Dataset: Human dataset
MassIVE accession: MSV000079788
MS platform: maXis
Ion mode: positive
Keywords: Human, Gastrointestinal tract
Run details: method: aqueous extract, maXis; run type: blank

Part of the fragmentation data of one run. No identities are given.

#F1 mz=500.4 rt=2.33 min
strong (>30%): 500.4
weak (<5%): 116.0 117.9 134.1 147.1 163.6 176.0 179.0 186.1 187.1 188.0 195.6 203.1 210.1 213.1 218.1 227.1 229.1 261.1 273.9 281.2 283.2 293.3 316.2 325.6 337.8 416.7 428.6 448.3 449.1 467.9 469.7 497.4 498.4 498.8 500.6

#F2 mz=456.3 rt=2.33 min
strong (>30%): 456.3
weak (<5%): 110.0 114.9 121.0 133.9 137.1 155.0 163.1 165.1 175.1 207.1 211.9 216.0 217.1 221.0 230.9 250.1 260.1 272.1 275.1 283.8 283.9 288.8 289.2 296.7 296.9 302.1 312.9 337.1 348.0 393.2 414.7 442.8 452.1 455.9 456.1

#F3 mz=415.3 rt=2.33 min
strong (>30%): 413.3 415.3
medium (5-30%): 268.3 268.3 412.3
weak (<5%): 51.8 117.1 125.1 139.1 142.0 147.1 149.0 163.0 171.0 175.1 186.0 219.1 239.1 240.2 246.6 255.9 268.2 269.2 278.9 312.3 321.0 330.3 333.2 336.7 345.8 355.3 370.0 397.0 412.4 413.0 413.4

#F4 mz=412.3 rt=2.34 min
strong (>30%): 412.3
weak (<5%): 60.4 70.0 79.4 136.0 145.1 151.0 160.0 171.0 173.1 187.0 191.0 197.1 198.1 199.0 200.2 203.0 213.0 228.1 230.1 231.9 247.8 257.2 259.7 276.1 291.1 299.1 308.3 327.2 331.1 345.0 352.1 362.4 375.2 410.3 410.4

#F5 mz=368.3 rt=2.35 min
strong (>30%): 368.3
medium (5-30%): 110.0 169.0 173.0 187.0 189.0
weak (<5%): 88.3 108.1 128.6 129.1 130.0 145.0 145.0 155.0 171.0 181.9 182.1 185.1 193.1 195.2 197.0 201.4 211.0 215.0 222.0 226.0 248.1 262.1 272.1 291.0 307.1 327.2 352.9 361.6 368.4 368.4

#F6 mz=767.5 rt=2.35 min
strong (>30%): 767.5
weak (<5%): 101.1 143.1 148.1 153.1 157.2 175.1 186.1 193.0 210.6 215.7 234.2 235.2 243.1 280.1 308.2 363.2 394.3 396.7 431.3 507.3 589.1 599.2 629.4 685.9 686.0 702.0 722.9 741.9 743.9 744.4 764.5 765.0 765.4 765.5 767.4

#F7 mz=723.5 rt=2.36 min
strong (>30%): 723.5
weak (<5%): 99.1 117.1 133.1 146.1 155.1 156.0 161.1 171.2 177.1 181.0 188.1 199.1 199.2 210.1 219.2 221.0 223.1 223.1 228.0 237.1 245.2 254.1 281.1 351.3 397.8 401.0 624.0 658.3 684.8 702.0 703.4 720.5 721.0 721.5 723.4

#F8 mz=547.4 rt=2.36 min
strong (>30%): 547.4
medium (5-30%): 545.4
weak (<5%): 91.1 92.1 121.0 137.1 185.1 190.0 190.1 191.1 255.1 258.1 268.3 305.2 312.1 321.1 333.2 360.2 366.8 383.7 401.1 416.7 418.2 458.4 506.3 518.2 544.3 544.4 547.2 547.5

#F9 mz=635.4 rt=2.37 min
strong (>30%): 635.4
weak (<5%): 103.1 115.1 117.1 120.1 124.1 133.1 141.2 147.1 148.0 166.1 177.1 202.2 203.2 240.1 243.2 257.2 269.2 287.2 305.1 365.1 380.2 413.0 441.2 529.1 577.3 632.4 633.4 635.2 635.6

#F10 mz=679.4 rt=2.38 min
strong (>30%): 679.4
medium (5-30%): 677.0 677.5
weak (<5%): 115.1 133.1 142.1 146.0 146.1 168.1 173.1 177.1 184.9 218.8 219.1 221.6 223.6 228.1 229.2 244.2 315.3 347.2 347.2 365.1 393.2 459.7 494.7 513.6 534.2 563.3 572.0 595.6 633.8 647.9 675.9 676.4 676.5

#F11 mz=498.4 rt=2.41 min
strong (>30%): 133.1 177.1 495.3 496.3 498.4
medium (5-30%): 84.0 89.0 91.1 133.0 142.0 144.5 155.1 165.0 174.1 184.2 199.2 202.5 214.2 235.1 235.5 245.9 249.9 283.2 295.0 296.3 316.2 316.7 328.2 336.1 382.1 392.1 400.4 416.7 421.9 456.3 496.4

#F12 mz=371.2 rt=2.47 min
strong (>30%): 184.1 268.2 369.3 371.2
medium (5-30%): 113.1 132.5 145.0 146.5 148.0 167.0 173.1 176.0 183.0 189.0 194.9 196.9 200.2 206.6 225.7 240.2 263.0 268.3 281.1 283.8 308.2 310.3 311.8 324.3 325.2 328.3 344.0 352.1 368.3 369.3 369.3 371.1

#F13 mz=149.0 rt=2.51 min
strong (>30%): 105.9 124.0 133.9
medium (5-30%): 45.7 53.1 55.3 61.5 103.9 107.0 108.1 109.1 121.0 123.0 133.0 134.1 134.8 149.1
weak (<5%): 98.4 102.8 107.8 122.1 125.0 126.0 134.1 134.9 149.0

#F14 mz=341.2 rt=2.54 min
strong (>30%): 341.2
medium (5-30%): 53.1 102.1 108.5 113.0 116.0 119.0 121.0 139.1 140.0 143.0 155.0 158.1 179.0 195.1 201.1 212.9 220.1 227.2 227.9 229.1 245.1 246.9 247.1 255.2 257.9 276.5 280.1 282.2 282.5 290.3 320.2 324.2 328.2 341.3 341.3

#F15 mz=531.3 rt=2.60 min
strong (>30%): 529.3 531.3
medium (5-30%): 296.3 316.1 528.3 528.8
weak (<5%): 156.8 160.0 161.0 175.0 180.0 182.0 188.0 229.0 229.9 239.1 247.0 251.1 260.0 262.1 291.1 295.0 312.1 317.1 338.6 365.1 371.3 447.2 463.1 510.6 528.3 528.3 528.4 529.3 529.8

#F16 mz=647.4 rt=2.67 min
strong (>30%): 647.4
medium (5-30%): 133.1 177.1 645.4 645.7
weak (<5%): 50.4 60.0 117.1 124.1 141.1 144.1 147.1 166.6 175.1 185.1 191.1 199.1 205.1 221.1 233.1 255.1 280.7 283.2 321.2 331.5 373.2 387.2 452.2 475.2 563.3 590.3 622.2 644.7 644.9 645.3

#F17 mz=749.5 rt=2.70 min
strong (>30%): 749.5
weak (<5%): 84.9 115.3 117.1 124.1 133.1 139.1 141.1 146.1 147.1 166.1 175.1 177.1 199.1 210.1 229.2 231.1 232.0 250.2 273.2 309.2 418.2 528.3 563.8 681.4 746.1 746.4 746.5 746.7 746.9 747.1 747.4 747.5 747.7 749.4 749.6

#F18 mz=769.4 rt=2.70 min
strong (>30%): 769.4
medium (5-30%): 117.1 133.1 141.1 144.1 166.1 177.1 188.1 199.2 236.2 242.2 243.2 257.2 257.2 272.2 287.2 294.2 405.2 619.4 765.4 765.9 766.4 766.5 766.9 767.4
weak (<5%): 146.1 175.1 221.1 323.2 346.2 369.3 375.2 603.4 685.9 737.4 769.8

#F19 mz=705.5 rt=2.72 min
strong (>30%): 705.5
weak (<5%): 102.1 117.1 124.1 133.1 141.2 146.1 147.1 149.0 161.1 166.1 175.1 177.1 199.2 221.1 233.2 243.2 249.2 286.1 311.2 359.2 373.2 387.2 477.2 517.3 561.8 660.8 701.9 702.1 702.4 703.4 703.5 703.5 703.7 705.3

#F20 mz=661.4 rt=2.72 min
strong (>30%): 661.4
weak (<5%): 658.7 659.4 659.4 659.9

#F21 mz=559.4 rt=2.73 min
strong (>30%): 559.4
weak (<5%): 73.6 103.1 123.6 124.1 131.1 133.1 144.1 155.0 157.1 160.0 166.1 167.0 168.0 173.1 175.1 177.1 178.1 199.4 211.1 234.1 243.1 273.6 316.1 324.3 349.3 389.2 415.3 437.2 461.2 537.0 556.4 557.4 557.7 559.2 559.5

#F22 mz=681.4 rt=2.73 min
strong (>30%): 681.4
medium (5-30%): 133.1 678.4 679.4 679.7
weak (<5%): 117.1 144.1 147.1 151.1 161.1 166.1 168.1 175.1 177.1 188.1 191.1 192.1 199.1 210.1 221.1 229.2 235.1 235.1 257.2 272.2 273.2 299.2 323.2 344.2 362.1 448.3 623.4 678.7 678.9 679.9 681.7

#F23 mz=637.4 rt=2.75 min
strong (>30%): 637.4
medium (5-30%): 634.9 635.4
weak (<5%): 102.1 117.1 124.1 133.1 135.1 144.1 146.1 149.1 161.0 166.1 168.0 173.1 175.1 177.1 192.1 221.1 243.2 257.2 283.2 309.3 311.3 403.2 423.2 484.4 622.4 630.4 634.4 635.0 635.3 635.7 637.1

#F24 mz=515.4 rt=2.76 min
strong (>30%): 515.4
medium (5-30%): 272.1 324.3
weak (<5%): 80.8 134.1 140.0 144.6 149.1 151.1 155.1 160.0 160.1 162.0 171.1 177.1 185.1 203.6 204.1 211.0 212.2 249.1 273.1 286.4 290.1 296.3 404.2 406.0 427.3 473.8 478.3 495.3 512.4 513.3 513.4 515.1 515.2

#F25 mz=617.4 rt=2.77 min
strong (>30%): 617.4
weak (<5%): 102.1 133.1 141.2 144.1 166.1 177.1 199.1 272.2 273.2 289.9 316.2 393.9 433.2 456.0 478.0 499.3 540.0 558.0 563.3 615.4 615.5 615.7 615.9 617.2

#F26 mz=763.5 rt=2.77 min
strong (>30%): 763.5
weak (<5%): 102.1 117.1 133.1 141.2 155.1 166.1 177.1 199.1 199.2 221.1 221.2 229.2 235.1 235.2 250.2 272.2 279.2 301.2 309.2 323.2 347.2 389.2 389.2 431.3 489.3 671.4 737.5 759.5 760.0 760.5 760.5 761.5 761.5 763.1 763.7

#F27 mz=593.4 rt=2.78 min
strong (>30%): 593.4
medium (5-30%): 590.4 591.4
weak (<5%): 124.1 131.1 133.1 144.1 147.1 149.1 151.1 155.1 161.1 166.1 175.1 177.1 199.2 213.2 214.0 317.2 349.2 563.3 590.9 591.7 593.0 593.5

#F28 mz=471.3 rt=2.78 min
strong (>30%): 471.3
medium (5-30%): 228.1 324.3
weak (<5%): 132.7 145.7 166.0 167.1 168.0 172.1 182.0 201.1 209.6 212.2 232.0 241.3 242.2 248.1 256.2 287.2 296.3 296.3 305.1 322.0 324.3 325.3 357.8 397.4 437.8 446.4 456.8 468.3 469.3 469.4 469.4 471.4 471.5

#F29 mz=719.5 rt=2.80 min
strong (>30%): 719.5
weak (<5%): 102.1 117.1 124.1 133.1 134.1 141.1 144.1 146.1 147.1 159.1 166.1 173.1 175.1 177.1 188.1 190.1 191.1 199.1 199.2 210.1 221.1 221.1 229.2 232.1 243.2 272.2 403.2 716.7 717.1 717.4 717.5 717.7 719.1 719.6 719.8

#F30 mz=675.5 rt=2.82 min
strong (>30%): 675.5
weak (<5%): 102.1 117.1 124.1 133.1 166.1 177.1 188.1 199.1 673.5
